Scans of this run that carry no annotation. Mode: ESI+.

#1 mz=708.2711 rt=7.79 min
| 299.023 | 6 |;
| 317.041 | 5 |;
| 333.066 | 9 |;
| 383.086 | 8 |;
| 417.120 | 5 |;
| 433.115 | 8 |;
| 651.213 | 17 |;
| 652.216 | 5 |;
| 653.213 | 6 |;
| 667.238 | 100 |;
| 668.241 | 23 |;
| 669.234 | 35 |;
| 670.243 | 6 |;
| 671.225 | 4 |

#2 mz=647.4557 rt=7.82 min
| 122.097 | 8 |;
| 123.085 | 9 |;
| 129.046 | 6 |;
| 131.088 | 6 |;
| 140.982 | 8 |;
| 167.067 | 9 |;
| 211.061 | 7 |;
| 213.081 | 9 |;
| 214.083 | 10 |;
| 217.124 | 6 |;
| 304.165 | 6 |;
| 305.175 | 7 |;
| 310.195 | 7 |;
| 315.132 | 6 |;
| 371.158 | 7 |;
| 423.209 | 14 |;
| 477.205 | 8 |;
| 535.335 | 35 |;
| 536.327 | 11 |;
| 589.436 | 20 |;
| 591.371 | 7 |;
| 647.449 | 100 |

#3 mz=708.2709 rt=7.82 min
| 299.036 | 5 |;
| 301.028 | 5 |;
| 317.040 | 9 |;
| 318.046 | 6 |;
| 319.039 | 6 |;
| 335.034 | 10 |;
| 383.087 | 9 |;
| 385.089 | 4 |;
| 399.105 | 7 |;
| 417.114 | 5 |;
| 433.126 | 7 |;
| 463.053 | 5 |;
| 478.166 | 5 |;
| 595.132 | 10 |;
| 611.173 | 4 |;
| 635.170 | 5 |;
| 651.203 | 14 |;
| 667.241 | 100 |;
| 668.242 | 38 |;
| 669.237 | 44 |;
| 670.242 | 18 |;
| 685.248 | 11 |

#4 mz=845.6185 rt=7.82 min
| 145.106 | 10 |;
| 161.102 | 9 |;
| 189.090 | 21 |;
| 205.086 | 22 |;
| 207.101 | 26 |;
| 233.078 | 22 |;
| 235.097 | 17 |;
| 251.096 | 11 |;
| 261.070 | 14 |;
| 279.085 | 70 |;
| 280.093 | 18 |;
| 297.100 | 59 |;
| 449.216 | 10 |;
| 561.335 | 21 |;
| 562.338 | 11 |;
| 673.473 | 13 |;
| 674.472 | 18 |;
| 733.505 | 12 |;
| 785.589 | 11 |;
| 842.641 | 32 |;
| 843.645 | 14 |;
| 845.615 | 100 |

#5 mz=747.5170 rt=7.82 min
| 205.087 | 39 |;
| 233.077 | 12 |;
| 251.093 | 100 |;
| 252.094 | 8 |;
| 269.103 | 43 |;
| 290.143 | 8 |;
| 309.163 | 7 |;
| 351.118 | 8 |;
| 411.209 | 7 |;
| 433.290 | 6 |;
| 463.228 | 12 |;
| 523.313 | 6 |;
| 575.353 | 10 |;
| 576.352 | 8 |;
| 581.276 | 12 |;
| 582.273 | 8 |;
| 633.449 | 8 |;
| 635.431 | 8 |;
| 687.496 | 10 |;
| 689.482 | 10 |;
| 744.542 | 21 |;
| 745.552 | 26 |

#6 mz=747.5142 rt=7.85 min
| 187.073 | 17 |;
| 205.090 | 24 |;
| 223.097 | 11 |;
| 233.082 | 32 |;
| 234.083 | 8 |;
| 234.153 | 12 |;
| 251.091 | 91 |;
| 252.095 | 14 |;
| 269.104 | 80 |;
| 270.107 | 10 |;
| 308.147 | 14 |;
| 381.223 | 11 |;
| 515.337 | 12 |;
| 516.337 | 14 |;
| 572.394 | 11 |;
| 575.349 | 12 |;
| 627.455 | 10 |;
| 684.515 | 9 |;
| 687.483 | 16 |;
| 744.539 | 33 |;
| 745.547 | 17 |;
| 747.507 | 100 |

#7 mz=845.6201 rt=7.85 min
| 187.079 | 6 |;
| 189.093 | 8 |;
| 207.101 | 29 |;
| 215.074 | 8 |;
| 233.081 | 21 |;
| 234.075 | 9 |;
| 251.091 | 13 |;
| 261.072 | 21 |;
| 279.086 | 60 |;
| 280.087 | 12 |;
| 297.094 | 35 |;
| 298.107 | 9 |;
| 300.164 | 6 |;
| 337.078 | 6 |;
| 561.334 | 13 |;
| 673.461 | 18 |;
| 674.461 | 6 |;
| 733.487 | 9 |;
| 785.588 | 12 |;
| 842.644 | 10 |;
| 843.628 | 12 |;
| 845.611 | 100 |

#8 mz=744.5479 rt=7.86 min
| 121.062 | 13 |;
| 159.085 | 21 |;
| 177.089 | 18 |;
| 187.078 | 16 |;
| 198.844 | 16 |;
| 205.086 | 41 |;
| 223.097 | 16 |;
| 233.083 | 33 |;
| 251.091 | 68 |;
| 252.099 | 12 |;
| 269.101 | 100 |;
| 270.111 | 27 |;
| 308.144 | 29 |;
| 309.162 | 14 |;
| 410.161 | 13 |;
| 515.329 | 25 |;
| 572.402 | 40 |;
| 633.413 | 23 |;
| 685.528 | 18 |;
| 687.480 | 34 |;
| 742.507 | 15 |;
| 744.543 | 67 |

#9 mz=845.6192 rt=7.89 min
| 161.093 | 15 |;
| 189.091 | 11 |;
| 207.102 | 35 |;
| 233.079 | 23 |;
| 235.097 | 27 |;
| 251.091 | 25 |;
| 261.074 | 33 |;
| 279.089 | 100 |;
| 280.082 | 17 |;
| 297.099 | 45 |;
| 298.101 | 13 |;
| 318.169 | 16 |;
| 346.168 | 12 |;
| 561.336 | 22 |;
| 562.335 | 17 |;
| 611.416 | 11 |;
| 673.465 | 42 |;
| 674.459 | 14 |;
| 733.480 | 21 |;
| 785.581 | 23 |;
| 786.600 | 11 |;
| 843.600 | 14 |

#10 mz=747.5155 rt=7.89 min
| 187.074 | 18 |;
| 205.090 | 28 |;
| 233.085 | 38 |;
| 245.138 | 15 |;
| 251.092 | 100 |;
| 252.095 | 18 |;
| 269.099 | 47 |;
| 308.151 | 22 |;
| 409.182 | 16 |;
| 461.260 | 18 |;
| 521.292 | 20 |;
| 573.402 | 16 |;
| 575.351 | 15 |;
| 576.366 | 18 |;
| 580.265 | 15 |;
| 602.815 | 14 |;
| 632.418 | 15 |;
| 641.556 | 15 |;
| 684.521 | 15 |;
| 744.536 | 68 |;
| 745.542 | 76 |;
| 747.519 | 98 |

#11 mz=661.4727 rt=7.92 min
| 133.061 | 8 |;
| 151.074 | 7 |;
| 161.059 | 33 |;
| 179.071 | 33 |;
| 189.057 | 15 |;
| 197.082 | 12 |;
| 207.065 | 19 |;
| 225.077 | 100 |;
| 243.081 | 18 |;
| 265.071 | 9 |;
| 266.071 | 8 |;
| 377.190 | 34 |;
| 437.216 | 23 |;
| 489.311 | 35 |;
| 490.331 | 12 |;
| 549.342 | 68 |;
| 550.342 | 32 |;
| 551.339 | 14 |;
| 601.438 | 35 |;
| 602.444 | 11 |;
| 658.492 | 24 |;
| 659.500 | 12 |

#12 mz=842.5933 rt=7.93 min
| 189.089 | 15 |;
| 207.104 | 15 |;
| 215.073 | 12 |;
| 217.093 | 14 |;
| 233.072 | 13 |;
| 235.100 | 11 |;
| 241.060 | 9 |;
| 251.078 | 9 |;
| 279.086 | 100 |;
| 280.093 | 15 |;
| 288.195 | 11 |;
| 297.095 | 56 |;
| 298.100 | 8 |;
| 300.163 | 12 |;
| 315.107 | 9 |;
| 328.161 | 9 |;
| 346.164 | 52 |;
| 347.165 | 8 |;
| 364.165 | 14 |;
| 561.346 | 13 |;
| 673.468 | 8 |;
| 785.583 | 12 |

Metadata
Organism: Pseudomonas aeruginosa
Instrument: microTOF LC
Sample: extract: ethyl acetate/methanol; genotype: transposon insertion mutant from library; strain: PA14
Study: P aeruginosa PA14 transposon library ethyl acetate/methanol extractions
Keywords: proteomics
Accession: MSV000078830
